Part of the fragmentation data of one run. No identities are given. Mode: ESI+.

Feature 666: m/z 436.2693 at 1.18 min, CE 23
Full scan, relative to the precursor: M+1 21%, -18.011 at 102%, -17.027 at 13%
strong (>30%): 57.4156 64.6450 71.4280 74.2148 82.7174 96.8167 99.7000 140.5102 140.6127 168.1101 351.3285

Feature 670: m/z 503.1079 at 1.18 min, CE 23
strong (>30%): 149.0452 299.0617 415.0367
medium (5-30%): 167.0553 218.9081 225.2232 230.7981 276.2991 281.0508 373.2513 411.3271 448.7903 456.5217

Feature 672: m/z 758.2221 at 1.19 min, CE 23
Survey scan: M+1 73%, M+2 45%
strong (>30%): 299.0617 355.0692 359.0283 415.0378 429.0893 503.1069
medium (5-30%): 149.0451 152.0671 167.0559 221.0847 225.0434 239.0945 281.0509 295.1036 299.0818 341.0154 572.4614 758.2216

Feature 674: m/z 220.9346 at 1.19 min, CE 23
strong (>30%): 50.0753 90.9768 201.1093 202.0892

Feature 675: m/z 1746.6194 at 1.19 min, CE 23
strong (>30%): 203.0853
medium (5-30%): 163.8383 166.9798 211.2187 229.0824 245.2530 300.7284 309.7827 321.7302 603.2706 670.8787

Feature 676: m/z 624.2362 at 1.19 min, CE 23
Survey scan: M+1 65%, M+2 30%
strong (>30%): 69.9840 81.0092 217.2714 333.9777 382.3426 509.4492 546.4838

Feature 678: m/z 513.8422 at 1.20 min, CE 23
strong (>30%): 54.9445 81.9489 116.9929 202.0657 211.9331 289.9539 314.2243 369.2458

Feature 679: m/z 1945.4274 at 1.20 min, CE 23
strong (>30%): 150.5422 167.3382 202.0891 240.4640 426.6765 475.1736 487.9015 540.3257 636.1116 854.0278 932.0881 975.5472 1698.3391 1819.7690

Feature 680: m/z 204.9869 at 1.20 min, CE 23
strong (>30%): 204.9870
medium (5-30%): 86.0740 88.9783 111.0609 148.0703 202.0658 202.0892

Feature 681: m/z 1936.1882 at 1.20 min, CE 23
strong (>30%): 158.9885 160.6497 170.4227 197.9367 202.0891 468.8963 816.9100

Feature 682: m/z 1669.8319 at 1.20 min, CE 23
strong (>30%): 167.7609 229.1655 450.4642 1228.9648 1420.7671

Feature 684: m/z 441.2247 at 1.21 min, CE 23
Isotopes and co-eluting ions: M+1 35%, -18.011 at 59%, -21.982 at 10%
strong (>30%): 441.2242
weak (<5%): 55.0275 88.9369 118.8360 336.2857 352.1620

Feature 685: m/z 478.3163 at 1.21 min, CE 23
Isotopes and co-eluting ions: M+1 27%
strong (>30%): 111.9802 170.9313 202.0656 250.1353 271.1320

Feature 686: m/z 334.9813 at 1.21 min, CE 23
strong (>30%): 81.9733 102.0681 107.0553 136.9498 141.8881 205.0235

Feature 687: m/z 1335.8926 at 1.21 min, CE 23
strong (>30%): 143.8766 198.7789 355.2970 729.2919 955.6410 990.8710 1164.7843

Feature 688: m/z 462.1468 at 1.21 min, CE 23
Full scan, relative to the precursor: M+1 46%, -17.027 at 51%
strong (>30%): 105.1220 142.1037 212.0403 220.2693 340.7057 380.3658

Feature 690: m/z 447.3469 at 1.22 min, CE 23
strong (>30%): 68.0993 122.9024 124.1048 183.1978 185.9547 348.6697

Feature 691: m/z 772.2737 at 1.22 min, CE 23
strong (>30%): 199.1520 203.9932 220.7527 351.6985 503.4361 573.0864 619.6987

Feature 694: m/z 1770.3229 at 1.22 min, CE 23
strong (>30%): 167.1114 176.9292 202.0890 582.0604 1140.0822

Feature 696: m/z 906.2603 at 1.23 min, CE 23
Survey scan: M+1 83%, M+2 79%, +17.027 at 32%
strong (>30%): 162.8830 202.0890 217.1811 277.8661 355.0704 429.0886

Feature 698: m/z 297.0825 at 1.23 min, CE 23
strong (>30%): 58.4487 60.6681 68.8061 70.4250 79.9111 104.2213 152.6357 169.5349 220.0676 246.5054

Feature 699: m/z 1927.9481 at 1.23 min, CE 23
strong (>30%): 202.0889 218.8221 412.5094 631.8325 757.9034 1180.0870 1537.6031

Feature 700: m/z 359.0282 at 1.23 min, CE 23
strong (>30%): 71.0709 105.8915 106.9603 219.8072 319.2355 331.2128

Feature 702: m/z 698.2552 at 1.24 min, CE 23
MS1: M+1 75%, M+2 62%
strong (>30%): 113.0595 121.0778 221.0846 239.0951 295.1024 369.1225 375.8737 456.9372 693.3027

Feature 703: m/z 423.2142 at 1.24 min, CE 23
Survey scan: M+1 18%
strong (>30%): 423.2144
medium (5-30%): 57.9594 78.1085 83.1071 101.9426 124.1421 144.8571 182.9086 203.8544 257.9022

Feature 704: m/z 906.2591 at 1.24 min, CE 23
strong (>30%): 431.7044 574.2862 588.5040 596.4846

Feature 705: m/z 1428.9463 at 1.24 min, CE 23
strong (>30%): 202.0891 585.8155 677.1235 1353.6857

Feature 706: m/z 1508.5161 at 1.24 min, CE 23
strong (>30%): 202.0889 219.1621 297.6901 382.7009 442.1919 465.2426 516.9574 896.3181 931.5878 1358.1121 1359.8580 1495.4471

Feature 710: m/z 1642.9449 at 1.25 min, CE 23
strong (>30%): 202.0658 208.8896 236.5086 309.0278 399.2282 577.9024 705.3168 986.1705 999.1817 1179.3888 1214.8590 1489.0555

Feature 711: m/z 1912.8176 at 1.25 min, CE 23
strong (>30%): 160.8897 220.7415 221.4178 254.2459 446.4673 610.3911 754.9813 1476.4418

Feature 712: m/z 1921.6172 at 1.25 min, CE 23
strong (>30%): 154.6747 155.1687 159.8474 229.1871 275.9099 283.6923 429.8379 548.5950 1045.3999 1397.3951 1427.2294 1636.9587

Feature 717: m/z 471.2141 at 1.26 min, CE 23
strong (>30%): 199.5962 326.7332 471.2140
medium (5-30%): 54.5733 56.7004 57.2767 67.5726 76.7064 80.4036 102.3715 105.1551 129.2645 148.2352 158.2855 171.7322 195.1811

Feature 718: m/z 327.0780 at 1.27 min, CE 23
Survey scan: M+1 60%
strong (>30%): 118.1248 130.1387 140.1748 202.0891 266.9584 327.0784

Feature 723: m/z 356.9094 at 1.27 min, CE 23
strong (>30%): 85.8749 90.0332 210.2333 286.0111

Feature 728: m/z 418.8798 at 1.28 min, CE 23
strong (>30%): 116.1009 127.9042 347.0723 414.4660

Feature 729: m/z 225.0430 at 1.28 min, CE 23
strong (>30%): 202.0656 225.0433
medium (5-30%): 71.0300 200.0384

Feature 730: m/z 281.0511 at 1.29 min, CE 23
strong (>30%): 100.8712 189.1919 194.7763 202.0657 281.0506

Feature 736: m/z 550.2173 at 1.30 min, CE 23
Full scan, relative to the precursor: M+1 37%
strong (>30%): 113.9760 152.8214 185.2046 208.1126 282.0075 372.3021 469.9517 547.4339

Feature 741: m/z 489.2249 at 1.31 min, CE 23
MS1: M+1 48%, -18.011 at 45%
strong (>30%): 489.2250
medium (5-30%): 53.9007 59.9586 99.9457 100.0291 151.1844 202.0892 217.2643 224.8838 244.8302 400.9840 418.9926

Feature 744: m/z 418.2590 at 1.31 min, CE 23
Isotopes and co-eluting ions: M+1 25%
strong (>30%): 54.9589 58.9437 99.0969 359.9398

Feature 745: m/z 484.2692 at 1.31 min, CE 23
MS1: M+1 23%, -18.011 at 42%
strong (>30%): 57.0303 80.0474 86.9731 96.0309 134.9889 202.0890 277.8296 337.9644 427.3518 484.2758

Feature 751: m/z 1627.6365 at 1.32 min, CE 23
strong (>30%): 155.8345 167.0395 276.0805 284.2208 303.6138 378.4090 438.0803 730.1779 986.6696

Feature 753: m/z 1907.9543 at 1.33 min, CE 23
strong (>30%): 187.1056 340.8042 362.8884 646.3924 1114.4703 1581.8495

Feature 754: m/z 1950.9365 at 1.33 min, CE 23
strong (>30%): 180.9319 275.9585 370.1592 457.0843 596.9000 1570.1794 1615.2012

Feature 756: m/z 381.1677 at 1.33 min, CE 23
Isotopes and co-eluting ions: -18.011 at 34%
strong (>30%): 381.1671
medium (5-30%): 73.9439 81.0769 138.8827 311.0527 369.1899

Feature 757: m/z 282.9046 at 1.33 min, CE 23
strong (>30%): 51.4330 63.5037 72.5849 77.5721 79.4576 93.6464 102.4841 111.7978 140.7282 143.5079

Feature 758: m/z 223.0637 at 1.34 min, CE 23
strong (>30%): 223.0636
medium (5-30%): 81.9643 94.0285

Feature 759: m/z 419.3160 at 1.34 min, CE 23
strong (>30%): 85.9117 111.0176 138.9289 178.7826 244.8638 316.3901 362.9173

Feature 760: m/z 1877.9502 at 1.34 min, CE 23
strong (>30%): 185.6431 206.6650 301.1415 561.2638 566.7787 599.6723 685.7261 690.6878 698.9734 733.4122 914.6441 977.5558 1596.7817

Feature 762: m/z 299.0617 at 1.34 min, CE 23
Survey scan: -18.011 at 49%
strong (>30%): 268.6097 299.0622

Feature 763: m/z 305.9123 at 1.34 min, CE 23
strong (>30%): 55.3918 56.5810 59.1882 61.8995 64.4498 109.2454 125.8315 147.3194 186.2489

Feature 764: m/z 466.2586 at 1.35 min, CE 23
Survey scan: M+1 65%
strong (>30%): 59.3816 59.3839 60.5787 61.0354 87.2050 95.3666 112.5953 125.1674 128.8113 202.0659 303.4011

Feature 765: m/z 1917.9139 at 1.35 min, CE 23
strong (>30%): 165.4400 202.0890 464.2912 594.0120 617.1701 733.6758 1239.8279 1491.4635 1621.2345

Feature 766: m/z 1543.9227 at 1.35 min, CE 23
strong (>30%): 153.8085 220.5068 291.3427 299.4300 331.4779 835.9492

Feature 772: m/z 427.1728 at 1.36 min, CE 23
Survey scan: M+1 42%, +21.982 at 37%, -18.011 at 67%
strong (>30%): 88.9782 107.0595 138.9122 202.0657 215.9022 239.8147 249.2826 284.3395 314.3124 427.1731
medium (5-30%): 214.2733 232.2623 236.0896

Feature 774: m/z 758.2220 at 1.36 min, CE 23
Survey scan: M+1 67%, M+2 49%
strong (>30%): 299.0616 355.0699 359.0294 415.0360 429.0880 503.1078
medium (5-30%): 149.0450 167.0555 221.0848 225.0429 239.0952 281.0513 295.1043 341.0186
weak (<5%): 117.9287 353.3712 498.2186 758.2197

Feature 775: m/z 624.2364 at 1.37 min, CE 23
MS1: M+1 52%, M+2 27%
strong (>30%): 78.9955 127.9094 240.7594 324.0119 382.3962 401.6602 521.4052

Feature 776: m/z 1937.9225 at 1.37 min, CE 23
strong (>30%): 203.0854
medium (5-30%): 205.7729 214.7221 302.7596 312.4141 394.4683 447.1904 448.7860 521.8533 589.5007 1014.2325 1065.2618 1800.4977

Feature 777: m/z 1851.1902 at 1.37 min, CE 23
strong (>30%): 197.5569 210.8496 226.1810 246.0338 282.1893 326.6721 714.0117 1002.3743 1100.0107

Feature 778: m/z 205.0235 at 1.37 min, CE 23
strong (>30%): 204.9870 205.0229
medium (5-30%): 205.1218 205.1585

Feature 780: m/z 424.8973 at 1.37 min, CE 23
strong (>30%): 202.0656 203.0850
medium (5-30%): 63.8880 78.8817 94.0176 206.2473

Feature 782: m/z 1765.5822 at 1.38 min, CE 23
strong (>30%): 175.5267 269.4969 293.7314 703.2097 884.1581 1268.8312 1669.5863

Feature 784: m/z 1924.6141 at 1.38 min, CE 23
strong (>30%): 175.3649 312.8555 371.9151 381.1605 392.7135 556.2544 821.1486 946.4901 1028.4508

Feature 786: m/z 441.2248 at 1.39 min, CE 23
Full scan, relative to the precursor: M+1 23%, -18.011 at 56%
strong (>30%): 441.2245
medium (5-30%): 57.9976 148.9975 314.9028

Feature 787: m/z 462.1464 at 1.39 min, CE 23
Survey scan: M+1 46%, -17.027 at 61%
strong (>30%): 113.0247 145.8570 152.1830 188.0254 229.1799 379.3829 381.6770

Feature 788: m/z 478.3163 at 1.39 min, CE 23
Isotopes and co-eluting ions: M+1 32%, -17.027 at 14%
strong (>30%): 101.9238 193.1743 210.8171 270.2046 326.9817

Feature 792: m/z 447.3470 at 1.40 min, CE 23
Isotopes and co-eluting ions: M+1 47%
strong (>30%): 126.0429 134.1579 225.7371 382.3323 430.0886

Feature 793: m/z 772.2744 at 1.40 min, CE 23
strong (>30%): 80.9481 202.0658 511.7767 655.2717

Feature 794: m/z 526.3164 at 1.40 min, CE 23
strong (>30%): 66.0408 76.0101 111.1386 151.8813 165.0678 283.7451 521.3616

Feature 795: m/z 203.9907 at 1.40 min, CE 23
strong (>30%): 203.9905
medium (5-30%): 55.0330 65.8819 191.8896

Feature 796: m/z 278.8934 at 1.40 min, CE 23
strong (>30%): 52.0428 80.9479
medium (5-30%): 156.9940

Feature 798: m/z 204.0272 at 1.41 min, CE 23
strong (>30%): 55.5635 74.1546 204.0271
medium (5-30%): 59.9000 88.4316

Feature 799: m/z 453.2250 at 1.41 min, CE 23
strong (>30%): 100.9064 106.0196 189.1219 202.0657 453.2246

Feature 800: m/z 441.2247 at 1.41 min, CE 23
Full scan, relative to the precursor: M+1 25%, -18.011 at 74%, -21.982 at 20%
strong (>30%): 56.0353 110.0893 230.2293 230.9718 298.2339 383.6869

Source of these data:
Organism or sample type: Homo sapiens
Instrument: Thermo Orbitrap Exploris 240
Run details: material: cultured fibroblast cells; strain: HFF-hTERT fibroblasts; treatment: mock infection; time: 24 hours post infection; sample source: Primary human fibroblast cells (HFF)
Study: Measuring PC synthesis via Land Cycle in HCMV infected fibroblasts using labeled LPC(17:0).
